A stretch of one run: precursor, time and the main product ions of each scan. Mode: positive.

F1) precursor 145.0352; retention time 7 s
- 56.9653 : 35
- 62.9295 : 26
- 84.9598 : 1000
- 85.9631 : 26
- 86.0965 : 27
- 97.0076 : 38
- 98.0965 : 35
- 99.0441 : 32
- 100.1120 : 22
- 102.9703 : 262
- 103.9556 : 14
- 118.9675 : 18
- 120.9809 : 123
- 121.9662 : 136
- 122.0193 : 530
- 128.1067 : 22
- 135.0079 : 21
- 138.9913 : 15

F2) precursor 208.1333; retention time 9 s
- 60.0814 : 38
- 84.9598 : 1000
- 102.9707 : 145
- 120.9813 : 66
- 125.9867 : 63
- 143.9968 : 434
- 149.0599 : 648
- 184.9687 : 130
- 185.9284 : 73
- 203.9384 : 165
- 208.1332 : 473

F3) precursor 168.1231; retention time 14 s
- 56.9653 : 30
- 84.9599 : 1000
- 85.9633 : 49
- 86.9559 : 33
- 89.0599 : 73
- 102.9703 : 248
- 105.9629 : 62
- 116.9662 : 65
- 120.9809 : 115
- 121.0842 : 28
- 125.9868 : 24
- 126.9720 : 52
- 128.0192 : 37
- 139.9824 : 64
- 143.9968 : 53
- 144.9827 : 36
- 146.0301 : 24
- 151.0969 : 28

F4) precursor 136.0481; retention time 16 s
- 55.9350 : 375
- 72.9375 : 255
- 76.9333 : 238
- 84.9599 : 425
- 91.0543 : 1000
- 107.0500 : 174
- 112.9545 : 168
- 117.9594 : 428
- 122.8744 : 156
- 125.9611 : 268

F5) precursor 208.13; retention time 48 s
- 58.0655 : 28
- 59.0498 : 25
- 82.9497 : 27
- 84.9599 : 1000
- 102.9702 : 212
- 107.0602 : 24
- 120.9812 : 48
- 125.9863 : 62
- 139.1722 : 28
- 143.8172 : 34
- 143.9970 : 350
- 149.0599 : 387
- 157.9933 : 43
- 184.9688 : 205
- 185.9880 : 43
- 203.9388 : 43
- 208.1331 : 249

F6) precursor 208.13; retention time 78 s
- 58.0656 : 36
- 77.0800 : 27
- 84.9598 : 1000
- 102.9703 : 199
- 122.1335 : 30
- 125.9865 : 114
- 143.9969 : 377
- 149.0599 : 557
- 150.0646 : 33
- 157.7992 : 32
- 157.9922 : 35
- 167.9769 : 59
- 174.9850 : 33
- 184.9690 : 249
- 185.9290 : 37
- 185.9883 : 56
- 203.9384 : 122
- 208.1333 : 425

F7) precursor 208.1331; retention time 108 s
- 58.0654 : 28
- 60.0545 : 24
- 60.0812 : 47
- 84.9598 : 1000
- 102.9704 : 163
- 118.0867 : 31
- 120.9809 : 56
- 125.9863 : 150
- 143.9973 : 241
- 149.0598 : 547
- 184.9689 : 254
- 185.9886 : 32
- 190.1679 : 33
- 203.9384 : 39
- 208.1328 : 389

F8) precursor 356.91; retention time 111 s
- 51.0635 : 46
- 84.9890 : 57
- 90.9766 : 1000
- 109.9427 : 68
- 220.9141 : 59
- 220.9337 : 467
- 288.9200 : 132

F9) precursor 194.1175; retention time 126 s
- 58.0656 : 173
- 59.0735 : 8
- 89.0598 : 31
- 107.0490 : 30
- 133.0861 : 6
- 135.0440 : 555
- 136.0475 : 20
- 170.9729 : 9
- 194.1176 : 1000

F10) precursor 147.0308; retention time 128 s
- 64.9278 : 42
- 84.9598 : 271
- 88.9526 : 383
- 97.0074 : 190
- 100.0761 : 25
- 100.1124 : 26
- 102.9707 : 39
- 105.9543 : 34
- 106.9635 : 123
- 118.0654 : 28
- 120.0241 : 34
- 122.0196 : 143
- 123.0228 : 93
- 123.9644 : 401
- 124.0150 : 1000
- 130.0085 : 102
- 142.0260 : 157
- 147.0316 : 33

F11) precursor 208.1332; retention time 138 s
- 56.9654 : 10
- 58.0656 : 19
- 84.9598 : 1000
- 102.9702 : 204
- 107.0491 : 12
- 120.9807 : 88
- 125.9861 : 118
- 143.9969 : 420
- 149.0599 : 256
- 162.0077 : 43
- 167.9781 : 24
- 172.1497 : 12
- 174.9858 : 16
- 184.9699 : 52
- 185.9875 : 24
- 203.9393 : 11
- 208.1331 : 152

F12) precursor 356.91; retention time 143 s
- 82.0398 : 45
- 90.9767 : 1000
- 125.9853 : 41
- 205.1605 : 44
- 220.9347 : 542
- 288.9211 : 234
- 307.1149 : 49

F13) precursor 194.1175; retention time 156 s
- 58.0656 : 174
- 59.0735 : 8
- 89.0598 : 27
- 107.0491 : 30
- 135.0440 : 539
- 136.0475 : 21
- 170.9731 : 7
- 194.1176 : 1000

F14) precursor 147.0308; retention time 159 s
- 56.9653 : 28
- 64.9276 : 90
- 84.0810 : 34
- 84.9598 : 340
- 86.0966 : 28
- 86.9558 : 26
- 88.9526 : 320
- 97.0076 : 168
- 102.9702 : 31
- 105.9536 : 30
- 106.9632 : 95
- 120.9805 : 45
- 122.0192 : 152
- 123.0226 : 43
- 123.9644 : 480
- 124.0150 : 1000
- 124.9741 : 33
- 142.0252 : 147

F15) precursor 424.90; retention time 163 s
- 90.9766 : 1000
- 220.9354 : 688
- 288.9216 : 422
- 313.8978 : 59
- 334.1388 : 65
- 373.7907 : 68
- 389.4325 : 65

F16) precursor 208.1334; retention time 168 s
- 73.0651 : 11
- 84.9598 : 1000
- 102.9702 : 199
- 120.9808 : 93
- 125.9861 : 166
- 143.9969 : 413
- 149.0598 : 103
- 162.0076 : 51
- 167.9771 : 28
- 184.9698 : 35
- 185.9881 : 12
- 208.1333 : 75

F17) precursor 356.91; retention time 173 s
- 68.0497 : 24
- 75.9056 : 28
- 90.9766 : 1000
- 98.0030 : 24
- 139.8927 : 26
- 158.9640 : 38
- 188.8024 : 30
- 220.9348 : 548
- 288.9211 : 204
- 337.0214 : 29

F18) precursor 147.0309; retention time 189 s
- 64.9277 : 83
- 83.0130 : 37
- 84.0813 : 44
- 84.9599 : 350
- 86.0966 : 23
- 88.9527 : 351
- 97.0076 : 117
- 100.1123 : 23
- 100.8953 : 23
- 102.9702 : 48
- 105.9537 : 38
- 106.9632 : 80
- 120.9811 : 24
- 122.0193 : 170
- 123.0229 : 44
- 123.9646 : 645
- 124.0150 : 1000
- 142.0258 : 154

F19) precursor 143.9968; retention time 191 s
- 56.9653 : 92
- 70.0129 : 89
- 79.0181 : 668
- 81.0145 : 14
- 84.9598 : 1000
- 88.0232 : 410
- 97.0077 : 24
- 97.0284 : 28
- 98.0965 : 23
- 102.9703 : 241
- 120.0237 : 29
- 120.9809 : 124
- 121.9662 : 49
- 122.0193 : 215
- 125.9867 : 12
- 134.0127 : 16
- 138.9916 : 11
- 143.9971 : 16

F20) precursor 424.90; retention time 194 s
- 80.9481 : 49
- 90.9767 : 1000
- 107.9644 : 36
- 113.0887 : 38
- 143.8596 : 41
- 220.9350 : 642
- 247.8300 : 49
- 288.9218 : 324
- 349.9133 : 41

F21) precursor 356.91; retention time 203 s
- 90.9767 : 1000
- 93.0961 : 22
- 103.1272 : 20
- 158.9648 : 30
- 179.9713 : 23
- 220.9350 : 522
- 238.7695 : 19
- 282.1281 : 19
- 287.8844 : 23
- 288.9220 : 199
- 326.2231 : 21
- 332.1596 : 24

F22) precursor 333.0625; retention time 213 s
- 106.8857 : 65
- 128.9535 : 123
- 135.0030 : 291
- 149.0598 : 258
- 200.0701 : 61
- 333.0628 : 1000

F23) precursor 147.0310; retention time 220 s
- 64.9276 : 77
- 83.0132 : 24
- 84.9598 : 378
- 86.0967 : 22
- 88.9526 : 244
- 97.0077 : 87
- 102.9700 : 71
- 102.9893 : 27
- 106.9635 : 31
- 120.9804 : 21
- 122.0194 : 118
- 123.0230 : 34
- 123.9645 : 674
- 124.0150 : 1000
- 128.0698 : 21
- 142.0255 : 94
- 143.9966 : 22
- 147.0308 : 36

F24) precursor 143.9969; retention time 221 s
- 56.9653 : 123
- 70.0129 : 99
- 79.0181 : 845
- 81.0145 : 15
- 84.9599 : 1000
- 88.0232 : 553
- 90.0195 : 12
- 91.0277 : 12
- 97.0077 : 19
- 97.0284 : 31
- 98.0965 : 27
- 102.9703 : 233
- 120.0236 : 34
- 120.9809 : 120
- 121.9662 : 73
- 122.0193 : 251
- 134.0122 : 18
- 143.9970 : 17

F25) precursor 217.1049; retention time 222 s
- 62.0659 : 24
- 66.0187 : 25
- 72.0811 : 33
- 80.9480 : 201
- 90.9766 : 35
- 94.9199 : 29
- 104.9340 : 34
- 128.9511 : 35
- 157.0264 : 121
- 176.9721 : 48
- 204.1834 : 28
- 217.1050 : 1000

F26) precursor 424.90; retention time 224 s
- 90.9767 : 1000
- 111.1476 : 25
- 220.9343 : 518
- 288.9213 : 324

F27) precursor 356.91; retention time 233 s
- 79.0653 : 11
- 80.9480 : 16
- 82.9857 : 13
- 84.0492 : 12
- 90.9767 : 1000
- 93.0700 : 15
- 158.9647 : 19
- 220.9348 : 595
- 288.9220 : 233

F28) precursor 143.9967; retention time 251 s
- 56.9653 : 127
- 62.9295 : 12
- 70.0129 : 116
- 79.0181 : 1000
- 80.0160 : 15
- 81.0145 : 22
- 84.9598 : 821
- 88.0232 : 637
- 90.0198 : 14
- 97.0077 : 20
- 97.0283 : 25
- 98.0964 : 32
- 102.9702 : 197
- 120.0236 : 18
- 120.9808 : 102
- 121.9662 : 105
- 122.0192 : 198
- 143.9968 : 13

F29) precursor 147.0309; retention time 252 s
- 56.9654 : 37
- 64.9277 : 173
- 83.0131 : 44
- 84.0809 : 50
- 84.9598 : 427
- 88.9525 : 236
- 97.0077 : 43
- 100.0761 : 52
- 102.9701 : 55
- 105.9540 : 95
- 106.9634 : 52
- 120.9810 : 31
- 122.0191 : 210
- 123.0226 : 35
- 123.9644 : 1000
- 124.0149 : 887
- 125.9867 : 27
- 142.0257 : 173

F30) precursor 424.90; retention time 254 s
- 53.0001 : 15
- 90.9766 : 1000
- 157.1689 : 18
- 158.9642 : 37
- 161.0947 : 17
- 220.9345 : 675
- 266.8447 : 24
- 268.2607 : 19
- 288.9215 : 374
- 420.0288 : 21

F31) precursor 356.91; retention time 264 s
- 80.9482 : 17
- 90.9766 : 1000
- 158.9637 : 36
- 220.9129 : 20
- 220.9348 : 613
- 282.8145 : 11
- 288.9214 : 199
- 319.6624 : 11
- 353.7659 : 11

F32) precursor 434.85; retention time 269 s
- 90.9767 : 1000
- 91.0089 : 53
- 158.1219 : 72
- 220.9347 : 499
- 288.9214 : 143
- 392.7699 : 68

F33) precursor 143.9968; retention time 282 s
- 56.9652 : 116
- 62.9295 : 15
- 70.0128 : 129
- 79.0180 : 1000
- 80.0160 : 10
- 81.0143 : 18
- 84.9598 : 422
- 88.0232 : 609
- 90.0196 : 12
- 91.0277 : 12
- 97.0284 : 29
- 98.0964 : 23
- 102.9702 : 105
- 103.9558 : 11
- 120.9808 : 52
- 121.9661 : 119
- 122.0192 : 97

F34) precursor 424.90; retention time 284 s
- 64.9777 : 18
- 79.0854 : 14
- 90.9767 : 1000
- 91.0284 : 14
- 158.9640 : 27
- 220.9345 : 697
- 262.0713 : 17
- 262.7053 : 15
- 288.9215 : 357
- 292.0539 : 17
- 391.0019 : 16

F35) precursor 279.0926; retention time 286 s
- 61.0576 : 7
- 80.9480 : 251
- 90.9766 : 47
- 149.0237 : 22
- 156.0544 : 12
- 201.0465 : 20
- 204.0439 : 36
- 219.0570 : 247
- 220.0611 : 11
- 279.0930 : 1000

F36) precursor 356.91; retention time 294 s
- 90.9766 : 1000
- 158.9638 : 20
- 220.9348 : 564
- 288.9217 : 181

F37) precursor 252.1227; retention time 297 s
- 80.9481 : 187
- 117.9973 : 42
- 196.0608 : 662
- 224.0915 : 686
- 252.1230 : 1000

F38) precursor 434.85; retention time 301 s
- 90.9767 : 1000
- 220.9345 : 594
- 281.3241 : 51
- 288.9213 : 234
- 360.4471 : 46
- 411.7592 : 48

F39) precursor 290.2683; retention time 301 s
- 56.0499 : 50
- 57.0703 : 27
- 58.0655 : 49
- 60.0448 : 14
- 71.0858 : 21
- 74.0603 : 75
- 85.1010 : 12
- 86.0603 : 12
- 88.0757 : 78
- 90.9767 : 22
- 104.0705 : 7
- 118.0862 : 43
- 122.0811 : 79
- 140.0679 : 7
- 242.2477 : 381
- 243.2508 : 37
- 272.2580 : 20
- 290.2683 : 1000

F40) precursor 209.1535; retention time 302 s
- 57.0704 : 13
- 84.9598 : 513
- 85.9631 : 63
- 86.9554 : 14
- 87.0440 : 14
- 102.9702 : 119
- 117.9595 : 11
- 120.9806 : 52
- 125.9860 : 43
- 143.9970 : 149
- 145.0000 : 62
- 149.0597 : 58
- 151.0384 : 16
- 167.9771 : 22
- 192.1022 : 17
- 193.1221 : 47
- 194.1301 : 13
- 209.1536 : 1000

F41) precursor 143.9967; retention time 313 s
- 56.9652 : 108
- 61.0076 : 12
- 62.9294 : 50
- 70.0128 : 122
- 79.0180 : 1000
- 80.0159 : 15
- 81.0143 : 25
- 84.9597 : 355
- 86.0967 : 12
- 88.0231 : 588
- 97.0284 : 32
- 98.0965 : 23
- 102.9702 : 90
- 103.9556 : 25
- 116.9718 : 12
- 120.9808 : 44
- 121.9661 : 352
- 122.0192 : 74

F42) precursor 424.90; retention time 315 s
- 76.0487 : 11
- 90.9766 : 1000
- 149.8836 : 13
- 158.9646 : 15
- 182.8814 : 12
- 220.9347 : 690
- 288.8896 : 14
- 288.9212 : 345

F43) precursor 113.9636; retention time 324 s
- 62.0242 : 32
- 68.0497 : 48
- 70.0654 : 13
- 71.0294 : 1000
- 72.9374 : 428
- 79.0545 : 11
- 80.0345 : 255
- 86.0712 : 11
- 90.0005 : 63
- 90.0196 : 11
- 90.9477 : 190
- 91.0009 : 76
- 96.0809 : 34
- 99.0060 : 42
- 100.0059 : 30
- 100.0244 : 47
- 108.9583 : 49
- 113.9633 : 56

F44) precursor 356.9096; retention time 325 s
- 80.9478 : 13
- 90.9766 : 1000
- 158.9639 : 18
- 220.9346 : 618
- 288.9211 : 238

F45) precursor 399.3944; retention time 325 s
- 57.0702 : 32
- 64.9777 : 126
- 65.0038 : 26
- 71.0858 : 143
- 83.0857 : 53
- 100.1120 : 749
- 113.0638 : 30
- 117.1388 : 205
- 140.0682 : 34
- 147.0653 : 45
- 262.9216 : 56
- 363.6960 : 41
- 364.3564 : 57
- 381.3419 : 38
- 381.3839 : 1000
- 382.3874 : 145
- 399.3950 : 418

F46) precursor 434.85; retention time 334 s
- 63.0426 : 36
- 90.9767 : 1000
- 116.0088 : 33
- 140.8472 : 35
- 158.9650 : 38
- 220.9347 : 511
- 249.9197 : 32
- 288.9218 : 175
- 406.3468 : 39

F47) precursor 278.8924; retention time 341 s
- 57.8910 : 30
- 71.0361 : 34
- 80.9480 : 1000
- 90.9766 : 248
- 107.9671 : 135
- 124.0868 : 47
- 149.0232 : 59
- 156.0107 : 33
- 204.0439 : 160

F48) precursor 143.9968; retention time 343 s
- 56.9653 : 123
- 62.9294 : 64
- 70.0128 : 129
- 79.0181 : 1000
- 80.0160 : 11
- 81.0144 : 13
- 84.9598 : 280
- 88.0232 : 628
- 90.0195 : 13
- 91.0281 : 13
- 97.0283 : 25
- 98.0964 : 27
- 102.9703 : 73
- 103.9556 : 34
- 116.9719 : 14
- 120.9808 : 34
- 121.9661 : 393
- 122.0192 : 46

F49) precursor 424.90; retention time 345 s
- 90.9767 : 1000
- 95.0210 : 11
- 180.2062 : 11
- 219.0125 : 11
- 220.9346 : 659
- 288.9215 : 313
- 288.9512 : 18
- 305.1428 : 11
- 387.8752 : 11

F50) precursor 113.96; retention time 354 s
- 62.0241 : 33
- 68.0498 : 53
- 69.0702 : 12
- 71.0294 : 1000
- 71.9404 : 13
- 72.9374 : 356
- 79.0544 : 13
- 80.0345 : 269
- 86.0714 : 15
- 90.0008 : 77
- 90.9478 : 143
- 91.0007 : 87
- 96.0806 : 39
- 99.0060 : 48
- 100.0061 : 16
- 100.0242 : 57
- 108.9584 : 35
- 113.9636 : 56

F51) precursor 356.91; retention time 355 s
- 90.9767 : 1000
- 158.9640 : 16
- 220.9347 : 595
- 288.9215 : 213

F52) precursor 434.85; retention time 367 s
- 90.9767 : 1000
- 109.1325 : 39
- 220.9344 : 574
- 270.2882 : 51
- 288.9218 : 235
- 346.7745 : 55

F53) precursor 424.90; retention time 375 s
- 90.9767 : 1000
- 158.9640 : 16
- 220.9348 : 624
- 288.9212 : 332

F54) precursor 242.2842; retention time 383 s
- 57.0704 : 429
- 71.0858 : 257
- 85.1013 : 165
- 90.9770 : 11
- 106.9507 : 11
- 159.9693 : 16
- 177.9797 : 19
- 242.2843 : 1000

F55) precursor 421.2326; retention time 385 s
- 80.9481 : 137
- 90.9768 : 126
- 95.0592 : 15
- 146.9819 : 402
- 158.9643 : 21
- 203.0443 : 68
- 216.9223 : 76
- 221.0549 : 111
- 226.9508 : 19
- 321.1438 : 291
- 322.1493 : 14
- 421.2330 : 1000

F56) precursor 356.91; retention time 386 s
- 90.9767 : 1000
- 158.9642 : 11
- 220.9348 : 597
- 288.9217 : 198

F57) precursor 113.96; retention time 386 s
- 62.0242 : 35
- 68.0499 : 41
- 69.0702 : 16
- 70.0653 : 14
- 71.0294 : 1000
- 71.9404 : 19
- 72.9374 : 244
- 79.0546 : 20
- 80.0346 : 244
- 90.0008 : 166
- 90.9477 : 121
- 91.0008 : 112
- 96.0808 : 36
- 99.0059 : 86
- 100.0059 : 54
- 100.0241 : 61
- 108.9583 : 16
- 113.9638 : 32

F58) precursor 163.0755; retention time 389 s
- 72.9376 : 135
- 84.9601 : 247
- 100.0245 : 293
- 105.0337 : 1000
- 113.8810 : 66
- 113.9638 : 414
- 116.9667 : 109
- 118.0343 : 94
- 119.8815 : 65
- 131.9746 : 149
- 139.9824 : 461
- 140.0301 : 261
- 163.0754 : 229

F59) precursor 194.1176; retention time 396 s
- 58.0656 : 197
- 59.0735 : 7
- 89.0598 : 12
- 107.0493 : 27
- 135.0441 : 603
- 136.0475 : 21
- 194.1177 : 1000

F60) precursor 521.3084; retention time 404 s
- 90.9768 : 185
- 119.0847 : 35
- 236.8245 : 36
- 284.8500 : 51
- 521.3085 : 1000

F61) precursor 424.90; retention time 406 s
- 90.9767 : 1000
- 113.0241 : 10
- 220.9349 : 643
- 288.9218 : 316

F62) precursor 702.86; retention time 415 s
- 69.8958 : 42
- 89.0598 : 85
- 90.9767 : 665
- 110.8970 : 44
- 158.9640 : 583
- 226.9519 : 1000
- 294.9372 : 55
- 362.9243 : 73
- 377.8513 : 48
- 503.3785 : 54
- 585.2525 : 56

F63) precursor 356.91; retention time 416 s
- 90.9767 : 1000
- 158.9641 : 12
- 220.9349 : 604
- 288.9217 : 183
- 309.8984 : 11
- 310.8944 : 12

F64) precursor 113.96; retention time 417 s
- 58.0656 : 21
- 62.0242 : 19
- 68.0498 : 46
- 69.0701 : 15
- 71.0294 : 1000
- 72.0813 : 15
- 72.9374 : 179
- 79.0547 : 40
- 80.0346 : 302
- 86.0715 : 21
- 90.0009 : 251
- 90.9478 : 91
- 91.0008 : 175
- 96.0812 : 21
- 99.0061 : 208
- 100.0059 : 141
- 100.0244 : 44
- 113.9638 : 21

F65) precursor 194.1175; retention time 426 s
- 58.0656 : 169
- 59.0735 : 8
- 89.0598 : 12
- 107.0492 : 27
- 135.0441 : 583
- 136.0474 : 21
- 194.1177 : 1000

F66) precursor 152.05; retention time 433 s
- 58.0656 : 53
- 59.0734 : 88
- 78.9989 : 51
- 87.0041 : 59
- 88.0043 : 1000
- 89.0021 : 231
- 97.0096 : 755
- 98.0073 : 136
- 100.0143 : 182
- 106.0148 : 39
- 109.0192 : 34
- 111.0203 : 192
- 115.9641 : 237
- 116.9720 : 37
- 117.9596 : 45
- 133.9747 : 159
- 138.9801 : 110
- 152.0473 : 314

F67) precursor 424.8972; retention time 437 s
- 77.0038 : 15
- 90.9767 : 1000
- 158.9646 : 23
- 220.9347 : 715
- 288.9212 : 381
- 361.7214 : 19
- 371.1510 : 19

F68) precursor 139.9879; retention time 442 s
- 56.9653 : 123
- 57.9353 : 104
- 72.9375 : 35
- 74.0967 : 1000
- 98.9613 : 55
- 111.9684 : 18
- 112.9667 : 17
- 113.9638 : 38
- 114.0889 : 84
- 116.9719 : 792
- 117.9797 : 17
- 129.9786 : 17
- 131.9742 : 20
- 139.9879 : 90

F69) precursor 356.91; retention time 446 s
- 64.0272 : 16
- 90.9767 : 1000
- 220.9350 : 610
- 288.9217 : 215

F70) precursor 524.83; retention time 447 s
- 81.9154 : 57
- 90.9768 : 252
- 158.9649 : 112
- 184.8892 : 1000
- 252.8762 : 817
- 261.9582 : 70
- 320.8637 : 396
- 500.4333 : 72

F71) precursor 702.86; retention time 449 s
- 64.9779 : 37
- 90.9768 : 531
- 149.9234 : 39
- 158.9640 : 573
- 182.2312 : 35
- 226.9520 : 1000
- 267.0526 : 40
- 294.9374 : 47
- 362.9276 : 66
- 453.1242 : 43
- 522.7983 : 55
- 535.3354 : 40
- 644.1271 : 42
- 672.9922 : 42

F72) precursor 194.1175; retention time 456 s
- 58.0656 : 183
- 59.0735 : 7
- 89.0598 : 9
- 107.0491 : 32
- 135.0441 : 604
- 136.0475 : 17
- 194.1176 : 1000

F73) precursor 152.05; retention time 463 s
- 58.0656 : 49
- 59.0735 : 64
- 78.9990 : 72
- 87.0040 : 33
- 88.0043 : 1000
- 89.0020 : 165
- 97.0096 : 710
- 98.0073 : 122
- 100.0143 : 193
- 109.0191 : 35
- 111.0203 : 245
- 112.0184 : 50
- 115.9641 : 279
- 117.9596 : 39
- 133.9747 : 145
- 135.9703 : 39
- 138.9800 : 118
- 152.0474 : 174

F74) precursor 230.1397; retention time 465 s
- 57.9750 : 48
- 69.0694 : 42
- 120.9657 : 55
- 121.9728 : 221
- 136.9597 : 82
- 148.0867 : 92
- 165.9626 : 218
- 184.8889 : 876
- 189.1128 : 89
- 224.1799 : 49
- 230.1404 : 1000

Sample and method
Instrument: Q Exactive
Study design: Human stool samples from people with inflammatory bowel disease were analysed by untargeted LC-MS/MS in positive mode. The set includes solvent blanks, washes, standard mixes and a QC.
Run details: run type: blank; method: C18 reversed-phase, positive mode, Q Exactive
Title: SEED - Hyperbaric
Tags: stool
